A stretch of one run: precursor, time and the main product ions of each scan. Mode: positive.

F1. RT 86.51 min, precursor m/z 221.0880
       mz   rel_int
  221.088       999
  118.984       495
  161.031       382
  179.041       119
  104.968        52
  116.968        39
  132.999        32
  102.952        20
  160.927        19
   90.953        14
  136.994        12
  203.106         6
  179.106         6
  203.142         5

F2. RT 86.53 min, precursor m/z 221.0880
       mz   rel_int
  203.105       999
  161.013       398
  165.074       213
  178.956       185
  163.076       165
  123.132       120
  193.041       113
  147.128       100
  177.145        97
  175.133        93
  137.081        89
  151.154        76
  204.124        64
  185.043        58
  161.981        55
  149.071        35
  179.962        34
  121.013        33

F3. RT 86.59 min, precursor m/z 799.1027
       mz   rel_int
  781.753       999
  739.600       927
  780.739       680
  740.616       601
  755.633       297
  605.053       294
  429.110       245
  741.623       219
  184.045       166
  711.739       143
  763.699       143
  724.574       128
  617.081       128
  525.409       127
  629.860       119
  593.517       116
  737.783       100
  473.367        95

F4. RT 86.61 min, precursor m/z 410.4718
       mz   rel_int
  217.003       999
  392.322       608
  393.303       438
  350.371       189
  369.153       110
  351.276       100
  353.214        85
  374.337        70
  311.218        63
  352.324        55
  323.210        50
  280.215        50
  123.121        48
  279.190        41
  310.346        39
  325.299        39
  368.386        38
  375.368        38

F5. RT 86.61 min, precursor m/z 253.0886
       mz   rel_int
  168.984       999
  108.927       838
  132.963       238
  211.031       185
  126.937       133
  116.968        90
  100.112        69
  195.036        67
  150.974        58
  179.068        58
  195.100        55
  109.101        45
  149.132        42
   95.086        39
  123.081        38
  123.117        35
  235.165        34
  217.158        34

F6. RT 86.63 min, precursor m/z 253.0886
       mz   rel_int
  211.005       999
  235.136       540
  193.039       173
  195.069       171
  207.258        70
  169.019        64
  179.142        47
  123.138        46
  211.928        42
  236.036        38
  197.134        36
  175.148        28
  225.227        26
  177.063        25
  181.148        22
  143.143        19
  153.187        18
  141.144        16

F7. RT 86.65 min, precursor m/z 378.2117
       mz   rel_int
  360.247       999
  361.184       766
   99.079       259
  359.420       246
  343.326       194
   97.134       181
  318.235       180
  248.215       178
  321.317       167
  111.108       155
  289.250       151
  320.192       151
  123.104       149
  179.132       110
  115.149       108
  279.289       107
  332.412        99
  333.291        90

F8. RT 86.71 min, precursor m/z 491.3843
       mz   rel_int
  473.361       999
  431.311       284
  403.353       159
  474.418       147
  435.299       144
  482.937       140
  433.343       132
  417.277       117
  455.406        97
  391.388        86
  329.225        70
  361.321        63
  447.323        60
  445.394        57
  456.418        55
  347.394        54
  392.277        54
  345.260        47

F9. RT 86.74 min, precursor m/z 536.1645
       mz   rel_int
  299.062       999
  281.051       814
  149.045       570
  415.036       434
  344.976       232
  359.028       151
  167.055       126
  221.084       114
  341.018       105
  223.063        98
  326.966        70
  239.094        65
  476.870        55
  100.112        54
  147.065        47
  417.856        42
  225.042        39
  355.067        21

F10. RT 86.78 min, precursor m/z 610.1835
       mz   rel_int
  285.009       999
  355.069       841
  221.084       507
  149.045       415
  299.061       389
  281.051       300
  283.263       250
  400.984       241
  239.095       219
  266.999       157
  418.995       135
  344.976       133
  167.055       100
  225.042        62
  100.112        54
  415.036        51
  268.977        50
  311.293        44

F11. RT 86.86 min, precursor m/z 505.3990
       mz   rel_int
  487.457       999
  445.346       397
  447.177       246
  469.452       177
  488.481       175
  443.389       102
  417.395        98
  283.073        94
  459.537        89
  391.372        88
  496.906        87
  461.488        84
  497.532        82
  361.213        81
  448.142        80
  232.909        80
  281.069        80
  123.015        67

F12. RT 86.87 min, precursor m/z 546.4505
       mz   rel_int
  447.341       999
  529.410       272
  528.413       245
  487.314        31
  489.404        25
  461.400        25
  504.499        23
  486.367        22
  510.563        20
  485.584        20
  502.612        19
  511.371        18
  123.037        18
  431.223        17
  401.338        17
  251.232        17
  441.510        16
  310.238        16

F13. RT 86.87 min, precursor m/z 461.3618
       mz   rel_int
  149.023       999
  255.120       122
  461.360       103
  389.250        71
  100.112        69
  123.042        56
  387.170        49
  181.084        42
  195.098        40
  137.058        33
  331.111        28
  329.157        24
  197.077        22
  313.161        21
  190.244        20
  362.877        19
  292.221        19
  452.331        18

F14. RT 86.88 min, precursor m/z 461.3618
       mz   rel_int
  289.128       999
  303.080       906
  141.097       731
  155.061       655
  307.138       443
  321.167       436
   99.069       428
  443.322       370
   85.086       310
  149.001       110
  401.337        89
   83.068        89
  403.254        85
  255.190        75
  387.182        74
  329.096        70
  444.341        70
  405.247        68

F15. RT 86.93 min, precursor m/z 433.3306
       mz   rel_int
  275.119       999
  289.089       985
  141.065       598
  127.068       567
  320.941       549
  322.921       384
   85.100       332
  293.172       303
  307.238       258
  415.432       201
   99.076       180
  148.975       163
  416.373        82
  210.884        82
  373.229        71
  209.070        68
  318.820        63
  345.166        45

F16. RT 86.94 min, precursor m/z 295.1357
       mz   rel_int
  237.049       999
  277.167       844
  235.146       141
  259.171        99
  207.065        99
  123.017        88
  221.145        69
  249.177        64
  149.123        63
  179.032        53
  253.086        52
  137.095        42
  278.242        40
  177.161        38
  239.163        38
  139.059        36
  276.217        34
  181.082        33

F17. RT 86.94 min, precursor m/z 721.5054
       mz   rel_int
  184.073       999
  185.077        95
  100.113        72
  123.042        59
  615.480        57
  235.879        55
  196.790        49
  184.194        49
  307.254        47
  224.857        47
  556.897        46
  271.222        45

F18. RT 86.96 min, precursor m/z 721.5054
       mz   rel_int
  661.528       999
  703.794       832
  703.142       493
  184.042       374
  647.526       363
  663.667       324
  633.510       303
  704.802       265
  533.394       237
  575.424       204
  485.460       182
  559.417       163
  686.632       161
  685.751       155
  659.702       153
  601.882       152
  549.358       145
  589.448       143

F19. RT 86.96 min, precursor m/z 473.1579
       mz   rel_int
  195.036       999
  237.082       329
  103.075       209
  417.218       205
  116.968       150
  361.157       115
  267.119       103
  296.943        98
  123.042        93
  255.120        88
  341.157        76
  209.077        68
  137.058        51
  193.083        49
  183.063        44
  181.083        41
  325.164        40
  281.135        40

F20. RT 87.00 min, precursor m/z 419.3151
       mz   rel_int
  275.017       999
  127.029       590
  293.087       269
  401.280       233
   85.090       159
  148.931       120
  261.062        89
  289.127        76
  363.180        64
  359.177        51
  377.121        48
  331.285        43
  113.155        42
  141.082        41
  402.146        40
  361.114        39
  271.027        32
  345.213        31

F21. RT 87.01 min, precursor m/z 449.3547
       mz   rel_int
  291.122       999
  290.126       848
  431.365       713
  141.050       671
  142.091       599
  289.214       384
  309.247       312
  308.174       308
  389.268       289
  391.307       131
  432.416       131
  307.142        96
  413.401        89
  433.207        82
  361.194        71
  375.386        70
  149.013        57
  403.477        48

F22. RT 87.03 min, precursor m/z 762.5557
       mz   rel_int
  100.112       999
  184.073       911
  551.328       146
  607.390       108
  495.266        79
  185.077        38
  663.452        26
  125.000        18
  186.077        12

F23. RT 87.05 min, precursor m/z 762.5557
       mz   rel_int
  663.465       999
  183.988       196
  744.735       104
  607.433        70
  745.798        37
  702.698        28
  664.485        24
  506.295        19
  283.135        17
  744.020        17
  184.963        17
  507.158        14
  727.832        13
  505.221        12
  503.478        10

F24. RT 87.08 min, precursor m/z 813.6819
       mz   rel_int
  184.012       999
  795.761       430
  628.609       166
  753.716        93
  755.761        58
  796.649        51
  754.688        48
  683.551        40
  184.801        38
  673.634        38
  728.350        36
  751.711        36
  771.651        31
  739.648        30
  756.817        30
  777.616        26
  667.482        23
  367.227        23

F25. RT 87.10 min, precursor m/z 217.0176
       mz   rel_int
  199.096       999
  157.082       912
  155.102       539
  173.104       526
  175.923       394
  175.097       281
  161.153       179
  147.152       162
  200.083       151
  158.010       135
  189.194       128
  129.072       121
  159.136       114
  111.054        79
  174.023        65
  171.064        60
  127.074        60
  133.085        55

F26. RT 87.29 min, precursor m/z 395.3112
       mz   rel_int
  377.322       999
  335.190       434
  359.415       202
  151.136       141
  349.273       135
  337.280       111
  165.092       105
  123.119       104
  321.231       103
  307.206        95
  378.286        92
  109.090        91
   95.008        85
  277.256        73
  137.116        70
  207.228        69
  125.064        65
  333.327        64

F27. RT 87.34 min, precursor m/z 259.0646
       mz   rel_int
  217.069       999
  241.165       905
  199.053       765
  242.162       435
  157.009       422
  213.172       168
  185.130       163
  201.164       161
  129.052       150
  149.058       144
  215.229       142
  203.182       112
  187.073       108
  171.113       101
  165.064       100
  230.151        89
  175.165        82
  147.072        76

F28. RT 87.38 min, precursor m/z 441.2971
       mz   rel_int
  423.252       999
  381.298       368
  424.351       348
  269.131       251
  283.212       245
  383.241       215
  315.130       208
  353.214       194
  367.239       190
  309.133       147
  311.215       138
  287.227       128
  380.653       124
  405.374       118
  259.122       114
  293.169       109
  395.305       107
  301.276        99

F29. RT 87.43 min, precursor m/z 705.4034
       mz   rel_int
  259.065       999
  184.073       439
  469.326       213
  579.357       128
  123.041        90
  453.216        89
  181.083        78
  195.099        63
  137.057        54
  185.076        53
  100.112        52
  253.138        43
  559.938        40
  152.196        37
  366.384        37
  685.918        34
  402.061        34
  527.479        33

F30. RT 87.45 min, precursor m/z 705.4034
       mz   rel_int
  469.365       999
  259.015       592
  687.724       180
  645.512       102
  579.490        82
  575.464        69
  184.102        37
  686.835        36
  669.631        35
  631.632        32
  659.753        31
  470.113        30
  517.424        27
  559.468        26
  513.151        24
  647.536        23
  501.479        23
  673.714        23

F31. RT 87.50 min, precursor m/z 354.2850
       mz   rel_int
  103.094       999
  175.051       639
  337.243       302
  335.360        12
  173.920        10

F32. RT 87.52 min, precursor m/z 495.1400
       mz   rel_int
  259.065       999
  383.140       346
  439.202       286
  327.078       183
  217.018        39
  156.961        20
  100.112        17
  114.913        14
  123.042        12
  109.101        11
   95.085        10

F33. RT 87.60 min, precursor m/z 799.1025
       mz   rel_int
  781.665       999
  739.570       940
  780.693       548
  740.690       331
  605.083       186
  782.735       183
  429.137       160
  755.825       157
  184.101       157
  737.994       153
  711.715       138
  669.555       131
  741.555       116
  587.208       109
  657.643       107
  525.443        97
  524.515        87
  725.636        87

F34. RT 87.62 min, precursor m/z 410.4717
       mz   rel_int
  216.932       999
  392.301       770
  393.227       415
  350.236       172
  351.255       114
  352.384       105
  374.301        71
  322.220        67
  369.184        66
  100.072        66
  323.322        57
  337.256        52
  336.335        52
  375.336        50
  279.148        49
  325.146        47
  164.103        46

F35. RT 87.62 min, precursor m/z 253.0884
       mz   rel_int
  168.984       999
  108.927       536
  211.031       201
  132.963       165
  126.937       117
  195.036        62
  116.968        56
  179.068        53
  100.112        52
  150.973        42
  195.100        38
  235.167        34
  109.101        30
  217.158        29
  123.080        27
  211.153        27
  149.132        25
  235.203        23

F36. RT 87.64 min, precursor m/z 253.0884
       mz   rel_int
  210.919       999
  235.100       576
  193.003       203
  194.981       156
  217.135       136
  168.892       102
  196.936        82
  207.158        77
  179.062        47
  210.234        38
  236.174        32
  123.061        30
  137.064        27
  151.156        24
  165.112        22
  209.117        20
  181.186        20
  194.124        18

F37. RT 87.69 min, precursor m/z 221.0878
       mz   rel_int
  118.984       999
  221.088       748
  161.031       497
  179.041       192
  104.968       120
  116.968        87
  132.999        56
  102.952        50
   90.952        33
  136.994        24
  160.927        21
  177.048        13

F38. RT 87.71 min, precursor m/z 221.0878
       mz   rel_int
  203.114       999
  161.047       488
  163.124       356
  175.180       222
  165.052       174
  179.111       160
  193.194       100
  123.120        93
  137.131        90
  180.068        84
  121.140        71
  133.044        70
  177.108        69
  204.108        68
  131.081        64
  178.052        62
  148.986        60
  119.008        58

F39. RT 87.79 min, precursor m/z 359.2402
       mz   rel_int
  359.238       999
  341.229       311
  342.218       195
  299.184       171
  211.186        94
  255.279        86
  123.074        83
  301.189        78
  271.134        72
  313.290        65
  179.149        62
  285.258        60
  317.098        59
  323.260        54
  213.190        54
  137.075        51
  237.189        41
  247.301        39

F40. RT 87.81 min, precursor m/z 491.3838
       mz   rel_int
  473.373       999
  431.297       358
  474.339       196
  433.279       196
  403.338       151
  435.149       143
  417.359       107
  482.846        93
  333.187        85
  455.194        76
  329.162        64
  429.331        60
  391.322        59
  450.013        59
  445.401        57
  392.260        56
  419.262        48
  363.129        45

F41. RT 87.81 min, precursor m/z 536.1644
       mz   rel_int
  299.062       999
  281.051       802
  149.045       699
  344.976       369
  415.036       163
  167.055       144
  359.028       125
  221.084       121
  326.965       108
  225.043        90
  341.018        89
  223.063        79
  417.856        73
  239.095        67
  147.066        51
  100.112        48
  358.845        29
  283.031        25

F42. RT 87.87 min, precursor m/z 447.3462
       mz   rel_int
  289.078       999
  141.031       673
  307.150       311
   85.076       175
   99.097       158
  148.911        65
  289.691        44
  287.900        17
  167.031        13
  429.327        12
  430.986        11

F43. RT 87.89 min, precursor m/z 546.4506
       mz   rel_int
  447.300       999
  529.512       370
  528.567       138
  527.524        32
  461.255        31
  488.394        27
  448.236        21
  486.542        20
  207.204        18
  269.246        17
  469.467        17
  333.392        17
  429.104        17
  495.304        15
  487.497        15
  502.418        14
  445.705        14
  239.218        14

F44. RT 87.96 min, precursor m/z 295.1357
       mz   rel_int
  237.036       999
  277.140       941
  235.155       213
  259.201       114
  221.102        93
  123.043        85
  206.968        77
  137.153        75
  149.159        73
  238.033        51
  109.063        46
  253.093        46
  278.155        43
  249.262        41
  183.080        40
  239.168        39
  219.162        38
  236.106        38

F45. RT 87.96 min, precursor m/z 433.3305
       mz   rel_int
   98.984       999
  149.023       423
  210.950       165
  208.953       119
  238.999        26
  320.922        21
  123.041        17
  109.102        16
  212.947        16
  123.117        14
  100.111        13
  322.916        12
  363.021        11

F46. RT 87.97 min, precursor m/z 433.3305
       mz   rel_int
  275.105       999
  289.095       975
  141.077       705
  320.927       590
  127.064       541
  322.924       402
   85.113       306
  293.158       296
  307.192       237
  415.325       221
  148.945       165
   99.057       139
  318.986        77
  211.010        74
  416.339        73
  345.149        51
  373.316        44
  375.289        42

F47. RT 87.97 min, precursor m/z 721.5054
       mz   rel_int
  184.073       999
  185.076       148
  123.041        91
  100.112        78
  195.096        65
  158.867        58
  217.250        57
  160.033        49
  192.014        48
  630.710        48
  428.398        48
  640.085        48
  247.088        39

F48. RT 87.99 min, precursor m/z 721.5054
       mz   rel_int
  703.683       999
  661.493       774
  591.396       318
  663.611       269
  702.982       247
  647.573       243
  184.037       238
  685.496       223
  704.673       202
  675.587       193
  605.474       192
  623.664       169
  515.337       168
  559.431       160
  549.368       152
  633.440       144
  533.609       143
  469.477       142

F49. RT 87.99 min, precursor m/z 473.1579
       mz   rel_int
  195.036       999
  237.083       364
  116.968       203
  103.075       181
  361.157       155
  417.218       142
  296.942        86
  267.120        80
  255.120        75
  123.042        70
  209.078        63
  341.158        62
  281.138        59
  181.083        55
  100.112        47
  311.148        37
  399.198        37
  253.142        35

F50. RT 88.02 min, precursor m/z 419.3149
       mz   rel_int
  275.117       999
  127.077       607
  293.155       243
  401.326       204
  148.965       123
  289.147        80
  363.264        78
  261.186        76
  377.089        60
  141.138        59
  113.097        54
  331.197        51
  359.234        46
  402.347        42
  361.244        36
  307.169        33
  137.043        26
  167.123        25

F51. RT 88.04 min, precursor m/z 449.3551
       mz   rel_int
  291.088       999
  290.121       947
  431.326       850
  141.015       836
  142.111       624
  289.196       368
  309.172       364
  308.128       311
  389.116       242
   99.128       211
  100.111       138
  391.272       124
  432.271       117
   86.065       113
  143.083       102
  307.235       100
  361.258        95
  403.377        83

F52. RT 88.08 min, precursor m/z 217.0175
       mz   rel_int
  157.072       999
  173.120       681
  199.152       635
  176.086       401
  155.092       356
  158.073       262
  175.209       253
  200.208       173
  159.113       167
  115.114       101
  135.015        99
  174.117        91
  111.107        84
  185.114        79
  161.077        69
  129.152        66
  189.066        60
  170.164        45

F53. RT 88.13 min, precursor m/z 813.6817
       mz   rel_int
  184.020       999
  795.809       455
  628.658       211
  754.947        94
  753.697        80
  728.579        53
  796.743        53
  185.026        39
  794.953        38
  726.574        33
  755.860        30
  683.579        29
  606.873        29
  630.827        29
  673.578        28
  627.642        27
  756.639        27
  778.772        27

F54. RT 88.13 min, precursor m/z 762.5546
       mz   rel_int
  100.112       999
  184.073       986
  551.327       162
  607.389        97
  495.265        96
  185.077        40
  125.000        23
  663.453        21
  186.077        16

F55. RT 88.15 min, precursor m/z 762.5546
       mz   rel_int
  663.423       999
  183.964       199
  607.454        93
  744.651        86
  664.262        59
  745.716        55
  702.564        47
  743.804        27
  577.627        25
  280.942        21
  507.063        20
  506.296        20
  703.594        19
  283.017        17
  621.606        16
  704.506        15
  688.627        15
  719.751        14

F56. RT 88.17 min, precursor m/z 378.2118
       mz   rel_int
  360.332       999
  361.291       657
  319.230       209
  318.227       179
   97.096       170
  123.052       158
  343.231       134
  113.007       128
  115.133       123
  100.108       120
  321.168       118
  290.261       101
  301.313        86
   99.084        86
  111.096        85
  140.998        83
  320.057        80
  315.204        78

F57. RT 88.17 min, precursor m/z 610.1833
       mz   rel_int
  355.070       999
  285.010       306
  221.084       252
  299.062       199
  149.045       165
  281.051       155
  400.985       123
  239.095       122
  283.263       103
  415.037        81
  418.995        63
  344.975        52
  266.999        47
  100.112        40
  167.055        31
  225.042        24
  255.232        19
  311.294        19

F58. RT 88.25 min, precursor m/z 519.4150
       mz   rel_int
  501.421       999
  461.282       246
  459.331       231
  445.367       130
  502.432       126
  387.275       111
  460.337       100
  420.409        97
  255.235        91
  483.469        88
  431.463        80
  293.352        66
  283.260        64
  371.301        64
  462.393        62
  313.215        62
  327.273        60
  475.385        58

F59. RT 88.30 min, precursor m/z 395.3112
       mz   rel_int
  377.270       999
  335.243       299
  359.408       223
  378.212       140
  151.168       140
  337.220       122
  137.051       120
  109.095       110
  165.063       107
  123.161        93
  349.292        85
  193.151        72
  281.230        72
  307.300        71
  233.221        71
  321.265        70
  111.067        58
  351.346        58

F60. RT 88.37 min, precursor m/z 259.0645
       mz   rel_int
  241.172       999
  217.046       595
  199.130       551
  242.169       259
  223.056       174
  149.080       144
  201.210       135
  192.164       114
  184.944       109
  125.046        96
  109.148        91
  231.251        90
  215.147        75
  135.054        75
  203.059        75
  216.089        70
  227.252        67
  213.217        66

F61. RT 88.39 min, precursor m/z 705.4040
       mz   rel_int
  259.065       999
  184.073       612
  469.328       349
  579.358       146
  453.220       102
  181.084        83
  255.121        69
  195.099        68
  197.080        54
  123.042        53
  653.437        51
  209.113        48
  610.261        47
  449.284        47
  321.234        45
  429.793        44
  142.904        43
  223.093        42

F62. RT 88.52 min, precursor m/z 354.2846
       mz   rel_int
  103.076       999
  175.044       666
  337.263       289
  335.404        13
  294.274        10
  119.087        10

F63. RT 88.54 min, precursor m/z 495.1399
       mz   rel_int
  259.065       999
  439.203       236
  383.141       200
  327.078        64
  217.018        21
  156.960        13

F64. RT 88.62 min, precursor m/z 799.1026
       mz   rel_int
  739.591       999
  781.757       847
  780.789       662
  740.588       278
  755.535       267
  738.892       213
  763.483       189
  604.821       175
  669.494       133
  741.690       133
  657.587       132
  428.902       130
  737.665       128
  184.027       118
  611.230       117
  683.561       110
  495.307       105
  525.626        94

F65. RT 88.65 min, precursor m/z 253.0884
       mz   rel_int
  210.981       999
  235.187       577
  195.066       231
  193.027       181
  217.148       115
  168.992        80
  179.172        53
  123.073        45
  197.149        41
  207.189        41
  177.106        38
  175.081        35
  111.152        32
  189.203        29
  139.071        27
  137.080        25
  151.071        25
  125.101        19

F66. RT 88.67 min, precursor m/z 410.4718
       mz   rel_int
  216.947       999
  392.258       610
  393.239       464
  350.263       262
  369.236       114
  352.215        93
  351.233        90
  323.270        66
  353.249        65
  375.320        50
  251.175        49
  349.372        46
  365.223        46
  217.841        46
  374.344        45
  325.253        43

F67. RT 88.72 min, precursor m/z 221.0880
       mz   rel_int
  221.088       999
  118.984       510
  161.030       382
  179.041       115
  104.968        54
  116.968        40
  132.999        37
  102.952        22
  136.994        14
  160.926        14
   90.952        11
  175.112         6
  203.143         6
  161.096         6
  161.132         5

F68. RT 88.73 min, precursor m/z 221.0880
       mz   rel_int
  203.179       999
  161.056       361
  165.185       235
  163.140       190
  178.982       187
  175.202       177
  193.237       167
  161.830        63
  180.038        60
  185.120        54
  204.110        52
  177.075        52
  135.039        50
  137.097        48
  147.107        47
  113.070        45
  189.180        42
  149.090        41

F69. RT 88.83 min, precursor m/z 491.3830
       mz   rel_int
  473.344       999
  431.262       418
  474.271       234
  403.290       187
  433.292       150
  435.209       149
  417.314       126
  447.279       100
  445.390        99
  449.741        88
  432.494        82
  391.334        74
  392.262        73
  455.391        73
  361.266        71
  329.224        61
  482.986        61
  255.220        54

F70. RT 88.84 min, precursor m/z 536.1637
       mz   rel_int
  299.062       999
  281.051       824
  149.045       722
  344.976       379
  415.036       163
  167.055       161
  221.084       139
  359.028       119
  326.966       106
  225.043        93
  341.018        85
  223.063        74
  417.857        73
  147.066        55
  239.094        52
  100.112        41
  283.030        31
  358.844        24

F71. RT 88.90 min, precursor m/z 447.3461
       mz   rel_int
  289.070       999
  141.020       579
  307.153       296
   85.114       160
   99.055       144
  148.902        44
  431.085        24
  447.346        14

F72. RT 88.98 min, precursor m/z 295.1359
       mz   rel_int
  237.041       999
  277.152       815
  235.082       193
  207.104       109
  259.168        87
  253.173        83
  123.092        76
  278.156        74
  249.224        64
  149.129        63
  137.016        55
  179.034        51
  221.111        49
  267.197        48
  177.121        46
  181.108        40
  109.043        37
  157.207        37

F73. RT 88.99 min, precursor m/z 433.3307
       mz   rel_int
   98.984       999
  149.023       412
  210.950       162
  208.953       123
  238.999        25
  212.947        22
  320.917        16
  123.042        15
  100.988        12
  157.102        11
  153.156        11
  197.084        10
  133.098        10

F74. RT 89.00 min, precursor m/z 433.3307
       mz   rel_int
  275.013       999
  289.107       988
  141.043       623
  320.904       611
  127.036       571
  322.866       412
   85.116       281
  293.154       240
  307.157       219
   99.076       182
  415.307       165
  148.920       148
  318.864        93
  210.901        58
  373.173        56
  416.286        47
  375.238        41
  239.105        40

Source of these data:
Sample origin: Mus musculus
Mass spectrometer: LTQ Orbitrap Velos Pro
Material: lung
Method: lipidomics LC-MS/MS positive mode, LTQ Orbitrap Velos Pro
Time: 7 days
Treatment: mock inoculation (PBS)
Dataset: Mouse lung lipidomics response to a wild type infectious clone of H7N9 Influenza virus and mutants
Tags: omics, lipidomics, H7N9
Accession: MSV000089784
